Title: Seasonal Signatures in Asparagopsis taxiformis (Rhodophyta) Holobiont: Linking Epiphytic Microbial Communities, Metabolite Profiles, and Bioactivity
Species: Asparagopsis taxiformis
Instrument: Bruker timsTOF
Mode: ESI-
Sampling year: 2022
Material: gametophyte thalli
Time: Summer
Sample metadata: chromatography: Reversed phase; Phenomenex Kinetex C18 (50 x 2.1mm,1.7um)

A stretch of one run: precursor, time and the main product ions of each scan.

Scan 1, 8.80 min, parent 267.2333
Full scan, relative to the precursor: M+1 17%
#M/Z|INTENSITY
267.2337|1000

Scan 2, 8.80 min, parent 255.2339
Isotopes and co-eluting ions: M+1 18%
#M/Z|INTENSITY
255.2353|1000

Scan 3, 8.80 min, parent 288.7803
#M/Z|INTENSITY
126.9055|1000

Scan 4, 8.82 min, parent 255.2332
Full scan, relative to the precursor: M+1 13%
#M/Z|INTENSITY
255.2341|1000

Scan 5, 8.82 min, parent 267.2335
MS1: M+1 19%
#M/Z|INTENSITY
267.2200|192
267.2344|1000

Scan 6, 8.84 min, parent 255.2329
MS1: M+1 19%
#M/Z|INTENSITY
255.2323|1000

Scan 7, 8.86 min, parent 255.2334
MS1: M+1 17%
#M/Z|INTENSITY
255.2216|201
255.2332|1000

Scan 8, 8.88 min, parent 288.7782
#M/Z|INTENSITY
126.9062|1000

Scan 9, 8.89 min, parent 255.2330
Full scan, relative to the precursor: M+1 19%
#M/Z|INTENSITY
255.2335|1000

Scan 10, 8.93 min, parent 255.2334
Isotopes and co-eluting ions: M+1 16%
#M/Z|INTENSITY
255.2338|1000

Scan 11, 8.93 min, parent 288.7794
#M/Z|INTENSITY
126.9065|1000

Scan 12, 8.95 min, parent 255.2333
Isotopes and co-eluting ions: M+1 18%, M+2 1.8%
#M/Z|INTENSITY
255.2332|1000

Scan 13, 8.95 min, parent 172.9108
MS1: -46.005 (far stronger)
#M/Z|INTENSITY
154.9503|1000

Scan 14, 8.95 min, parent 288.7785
#M/Z|INTENSITY
247.2076|1000

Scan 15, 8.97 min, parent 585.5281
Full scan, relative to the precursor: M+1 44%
#M/Z|INTENSITY
126.9053|102
255.2331|1000
256.2369|98

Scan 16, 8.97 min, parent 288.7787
#M/Z|INTENSITY
126.9035|1000

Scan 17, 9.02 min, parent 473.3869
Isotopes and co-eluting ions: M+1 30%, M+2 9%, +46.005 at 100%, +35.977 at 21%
#M/Z|INTENSITY
407.2606|190
473.3849|1000

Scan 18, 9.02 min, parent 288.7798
#M/Z|INTENSITY
126.9066|1000

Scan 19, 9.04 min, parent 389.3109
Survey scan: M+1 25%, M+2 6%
#M/Z|INTENSITY
214.0101|789
329.2815|1000

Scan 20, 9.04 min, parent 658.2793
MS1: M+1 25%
#M/Z|INTENSITY
126.9049|1000
284.2610|86

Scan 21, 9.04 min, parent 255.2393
#M/Z|INTENSITY
254.6927|14
255.2334|1000

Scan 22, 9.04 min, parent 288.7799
#M/Z|INTENSITY
126.9042|1000

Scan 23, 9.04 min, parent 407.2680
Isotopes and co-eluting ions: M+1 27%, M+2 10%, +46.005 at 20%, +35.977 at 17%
#M/Z|INTENSITY
389.2563|1000
390.2565|451
391.2496|87
407.2667|316

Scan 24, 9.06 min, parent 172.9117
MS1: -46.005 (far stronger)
#M/Z|INTENSITY
136.9358|722
154.9443|1000

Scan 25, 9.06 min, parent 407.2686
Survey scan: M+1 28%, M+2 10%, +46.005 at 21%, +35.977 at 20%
#M/Z|INTENSITY
389.2553|1000
390.2579|369
407.2683|384

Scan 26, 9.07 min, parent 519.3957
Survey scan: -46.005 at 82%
#M/Z|INTENSITY
473.3815|1000

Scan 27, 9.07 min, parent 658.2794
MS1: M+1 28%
#M/Z|INTENSITY
126.9053|1000

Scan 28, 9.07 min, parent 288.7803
#M/Z|INTENSITY
126.9056|1000
242.2195|417

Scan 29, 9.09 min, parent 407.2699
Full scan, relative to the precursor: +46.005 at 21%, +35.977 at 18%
#M/Z|INTENSITY
389.2561|1000
390.2552|188
407.2673|285

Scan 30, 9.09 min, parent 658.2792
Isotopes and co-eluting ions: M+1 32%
#M/Z|INTENSITY
126.9054|1000

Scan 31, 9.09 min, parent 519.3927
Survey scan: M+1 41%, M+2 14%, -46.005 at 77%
#M/Z|INTENSITY
473.3857|1000

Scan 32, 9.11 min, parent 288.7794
#M/Z|INTENSITY
232.9303|1000

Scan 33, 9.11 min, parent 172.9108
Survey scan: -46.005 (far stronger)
#M/Z|INTENSITY
136.9368|1000

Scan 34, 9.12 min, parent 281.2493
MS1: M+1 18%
#M/Z|INTENSITY
276.1430|213
281.2501|1000

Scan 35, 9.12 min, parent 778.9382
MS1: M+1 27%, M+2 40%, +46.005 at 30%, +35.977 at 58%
#M/Z|INTENSITY
126.9052|1000

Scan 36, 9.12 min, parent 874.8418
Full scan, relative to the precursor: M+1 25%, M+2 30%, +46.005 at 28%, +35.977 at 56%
#M/Z|INTENSITY
126.9053|1000
288.7819|48

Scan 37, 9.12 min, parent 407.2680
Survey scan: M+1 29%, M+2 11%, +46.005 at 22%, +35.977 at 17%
#M/Z|INTENSITY
389.2553|1000
390.2588|532
407.2654|520

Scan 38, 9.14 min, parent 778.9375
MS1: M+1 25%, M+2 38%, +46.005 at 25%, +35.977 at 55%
#M/Z|INTENSITY
126.9053|1000

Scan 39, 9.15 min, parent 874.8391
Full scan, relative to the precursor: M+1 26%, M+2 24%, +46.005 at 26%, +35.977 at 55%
#M/Z|INTENSITY
126.9051|1000
288.7762|52

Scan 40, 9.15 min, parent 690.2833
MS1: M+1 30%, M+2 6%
#M/Z|INTENSITY
126.9055|1000
284.2606|235
285.2626|73

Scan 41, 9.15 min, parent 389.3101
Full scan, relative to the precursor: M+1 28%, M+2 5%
#M/Z|INTENSITY
329.2855|1000

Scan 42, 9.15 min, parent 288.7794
#M/Z|INTENSITY
126.9055|1000

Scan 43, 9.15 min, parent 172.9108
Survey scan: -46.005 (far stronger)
#M/Z|INTENSITY
136.9409|746
154.9461|1000

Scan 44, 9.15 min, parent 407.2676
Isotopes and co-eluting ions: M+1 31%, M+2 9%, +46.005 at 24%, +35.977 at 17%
#M/Z|INTENSITY
389.2553|1000
390.2585|428
407.2649|466

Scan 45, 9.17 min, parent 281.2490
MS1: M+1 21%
#M/Z|INTENSITY
210.1481|21
281.2495|1000

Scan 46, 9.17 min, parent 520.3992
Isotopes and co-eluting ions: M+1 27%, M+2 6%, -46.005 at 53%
#M/Z|INTENSITY
112.9877|298
126.9035|298
126.9212|575
243.1166|340
460.3817|575
473.3793|390
474.3900|1000

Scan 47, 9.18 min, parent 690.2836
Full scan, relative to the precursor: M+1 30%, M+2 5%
#M/Z|INTENSITY
126.9048|1000
284.2596|212
285.2584|94
285.2684|84
288.7808|71
407.2666|75
408.2643|99
518.8283|75

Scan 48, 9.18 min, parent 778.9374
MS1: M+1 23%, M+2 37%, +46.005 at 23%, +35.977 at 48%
#M/Z|INTENSITY
126.9053|1000

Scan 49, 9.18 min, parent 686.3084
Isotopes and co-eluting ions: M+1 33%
#M/Z|INTENSITY
126.9054|1000
641.5694|41
642.5833|44

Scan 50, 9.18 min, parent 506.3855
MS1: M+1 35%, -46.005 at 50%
#M/Z|INTENSITY
126.9034|1000

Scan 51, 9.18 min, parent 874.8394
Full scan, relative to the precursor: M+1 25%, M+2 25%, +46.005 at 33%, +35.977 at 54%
#M/Z|INTENSITY
126.9053|1000

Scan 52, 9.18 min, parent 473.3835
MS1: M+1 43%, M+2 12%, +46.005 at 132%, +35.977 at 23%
#M/Z|INTENSITY
126.9063|200
473.3860|1000

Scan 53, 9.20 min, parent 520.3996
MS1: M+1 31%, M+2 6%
#M/Z|INTENSITY
460.3766|320
467.2306|355
473.3881|1000
474.3935|314
475.3701|237

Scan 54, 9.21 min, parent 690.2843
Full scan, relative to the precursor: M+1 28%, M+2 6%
#M/Z|INTENSITY
126.9056|1000
281.2464|77
284.2606|302
285.2638|95
290.7795|41

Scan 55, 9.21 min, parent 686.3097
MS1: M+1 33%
#M/Z|INTENSITY
126.9050|1000

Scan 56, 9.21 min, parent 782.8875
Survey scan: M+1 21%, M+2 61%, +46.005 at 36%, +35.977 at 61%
#M/Z|INTENSITY
126.9051|1000

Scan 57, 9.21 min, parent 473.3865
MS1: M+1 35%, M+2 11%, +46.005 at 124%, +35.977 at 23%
#M/Z|INTENSITY
126.9059|388
473.3868|1000

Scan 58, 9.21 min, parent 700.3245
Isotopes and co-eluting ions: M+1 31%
#M/Z|INTENSITY
126.9050|1000
312.2912|410
476.2839|79
496.2753|92
516.2947|76
641.5741|304
642.5786|82
683.5005|57

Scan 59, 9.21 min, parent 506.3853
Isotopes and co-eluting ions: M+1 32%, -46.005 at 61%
#M/Z|INTENSITY
126.9063|1000

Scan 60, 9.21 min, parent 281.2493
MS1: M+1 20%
#M/Z|INTENSITY
228.3734|23
281.2484|1000

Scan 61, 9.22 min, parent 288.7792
#M/Z|INTENSITY
126.9050|1000

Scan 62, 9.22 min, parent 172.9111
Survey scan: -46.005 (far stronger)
#M/Z|INTENSITY
136.9369|1000

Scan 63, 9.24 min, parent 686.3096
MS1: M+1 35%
#M/Z|INTENSITY
116.9268|53
126.9053|1000
312.2954|77
641.5698|55

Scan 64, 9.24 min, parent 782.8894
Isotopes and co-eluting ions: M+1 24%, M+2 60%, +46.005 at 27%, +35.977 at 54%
#M/Z|INTENSITY
126.9053|1000

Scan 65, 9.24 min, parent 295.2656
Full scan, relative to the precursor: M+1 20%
#M/Z|INTENSITY
295.2501|178
295.2663|1000

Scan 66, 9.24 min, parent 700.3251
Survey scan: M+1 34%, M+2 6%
#M/Z|INTENSITY
126.9050|1000
304.9970|40
312.2921|321
313.2964|136
314.2983|46
331.1369|45
476.2816|45
496.2786|43
516.2739|60
641.5817|130
642.5748|45
643.5587|42

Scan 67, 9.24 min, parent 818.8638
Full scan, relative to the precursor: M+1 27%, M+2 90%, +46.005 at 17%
#M/Z|INTENSITY
126.9051|1000

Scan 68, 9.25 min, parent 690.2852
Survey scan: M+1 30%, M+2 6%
#M/Z|INTENSITY
126.9053|1000
284.2622|219
285.2649|61
642.5724|52

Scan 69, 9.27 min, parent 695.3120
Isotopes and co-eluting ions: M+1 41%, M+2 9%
#M/Z|INTENSITY
126.9052|1000
359.8653|67
695.3105|571

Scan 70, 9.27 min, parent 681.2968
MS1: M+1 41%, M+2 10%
#M/Z|INTENSITY
126.9048|1000
681.3052|68

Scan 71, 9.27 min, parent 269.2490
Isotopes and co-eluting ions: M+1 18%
#M/Z|INTENSITY
269.2496|1000

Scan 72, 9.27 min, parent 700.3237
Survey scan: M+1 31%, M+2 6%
#M/Z|INTENSITY
126.9053|1000
312.2924|449
313.2975|130
314.2943|74
476.2752|141
496.2837|58
516.2880|220
641.5751|124
642.5759|92

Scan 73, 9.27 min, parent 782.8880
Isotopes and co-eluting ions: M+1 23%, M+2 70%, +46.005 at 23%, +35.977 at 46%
#M/Z|INTENSITY
126.9052|1000
288.7783|43

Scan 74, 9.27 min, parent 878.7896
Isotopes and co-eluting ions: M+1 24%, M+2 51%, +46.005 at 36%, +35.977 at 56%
#M/Z|INTENSITY
126.9050|1000
288.7783|106
